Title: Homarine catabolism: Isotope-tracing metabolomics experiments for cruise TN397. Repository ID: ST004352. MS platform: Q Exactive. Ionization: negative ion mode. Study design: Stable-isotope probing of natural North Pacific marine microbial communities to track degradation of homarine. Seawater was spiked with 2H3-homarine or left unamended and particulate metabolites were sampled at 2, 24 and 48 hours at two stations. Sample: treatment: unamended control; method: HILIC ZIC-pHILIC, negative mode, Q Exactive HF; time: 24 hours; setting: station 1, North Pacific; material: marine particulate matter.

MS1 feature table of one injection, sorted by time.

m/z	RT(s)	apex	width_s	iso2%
61.001	432	3.8e5	19	-
122.035	432	2.9e5	12	-
213.074	432	9.9e4	10	-
61.027	432	7.9e4	24	-
121.059	432	5.6e4	9	-
146.024	432	4.1e4	6	-
99.055	433	5.2e4	8	-
99.044	433	5.0e4	6	-
139.016	434	1.7e5	15	-
100.985	434	1.3e5	123	-
203.093	434	6.3e4	22	-
211.912	434	5.0e4	9	-
178.062	434	4.8e4	11	-
227.058	434	4.8e4	6	-
146.046	434	4.7e4	17	-
132.039	434	4.5e4	5	-
132.019	434	4.3e4	8	-
61.037	435	5.1e4	6	-
93.028	435	4.5e4	8	-
471.943	436	7.2e4	18	-
78.966	436	5.8e4	21	-
155.001	437	7.9e4	12	-
228.089	437	6.7e4	18	-
199.073	437	4.8e4	33	-
169.051	437	4.5e4	35	-
151.050	437	4.2e4	16	-
134.059	437	4.1e4	11	-
117.019	437	6.9e4	19	-
115.050	437	5.0e4	10	-
176.082	437	4.9e4	14	-
187.073	437	4.2e4	9	-
337.906	439	4.3e4	12	-
174.954	439	4.1e4	9	-
107.049	441	5.1e4	11	-
188.057	442	5.9e4	24	-
84.044	443	5.5e4	17	-
200.057	443	4.2e4	7	-
61.027	444	9.3e4	8	-
206.046	444	4.3e4	24	-
210.078	445	5.4e4	35	-
129.030	445	4.9e4	12	-
215.010	445	4.5e4	18	-
112.014	446	4.5e4	18	-
117.045	446	4.5e4	22	-
61.037	448	6.8e4	10	-
471.943	448	4.1e4	6	-
162.041	448	2.4e5	24	-
225.089	448	6.1e4	35	-
151.039	448	5.4e4	8	-
239.140	448	5.2e4	26	-
98.966	449	3.2e5	20	-
80.011	449	5.0e4	10	-
179.057	449	4.6e4	16	-
122.035	450	2.9e5	8	-
187.073	450	4.7e4	6	-
115.029	450	4.5e4	15	-
84.044	450	4.2e4	7	-
239.113	450	4.1e4	6	-
214.081	452	8.3e4	8	-
142.040	453	5.2e4	17	-
213.087	453	5.1e4	6	-
117.045	453	4.8e4	5	-
337.906	453	4.6e4	8	-
226.904	453	4.0e4	18	-
168.049	454	1.5e5	77	-
77.968	454	6.7e4	38	-
78.966	454	5.5e4	18	-
107.049	454	5.0e4	14	-
122.035	455	3.1e5	8	-
194.906	455	6.5e4	15	-
193.073	455	4.7e4	22	-
172.070	455	4.0e4	11	-
214.079	456	1.1e5	15	-
208.934	456	6.2e4	28	-
112.039	456	5.5e4	16	-
235.953	457	7.1e4	16	-
95.975	458	1.0e5	61	-
123.030	458	5.9e4	10	-
121.059	458	5.8e4	10	-
191.057	458	5.4e4	12	-
230.105	458	5.0e4	11	-
110.024	458	4.8e4	16	-
115.003	458	4.1e4	21	-
61.017	459	3.6e5	23	-
84.044	459	5.8e4	7	-
93.019	459	5.8e4	11	-
471.944	459	4.4e4	21	-
80.024	459	4.3e4	9	-
154.947	460	1.6e5	33	-
61.027	460	1.2e5	21	-
157.011	460	6.1e4	60	-
79.029	460	4.8e4	6	-
109.941	460	4.1e4	8	-
170.996	461	1.1e5	26	-
180.052	462	7.1e4	8	-
173.957	462	6.5e4	40	-
206.046	462	4.4e4	10	-
61.004	463	9.3e4	8	-
225.089	464	6.5e4	17	-
61.043	465	6.5e4	5	-
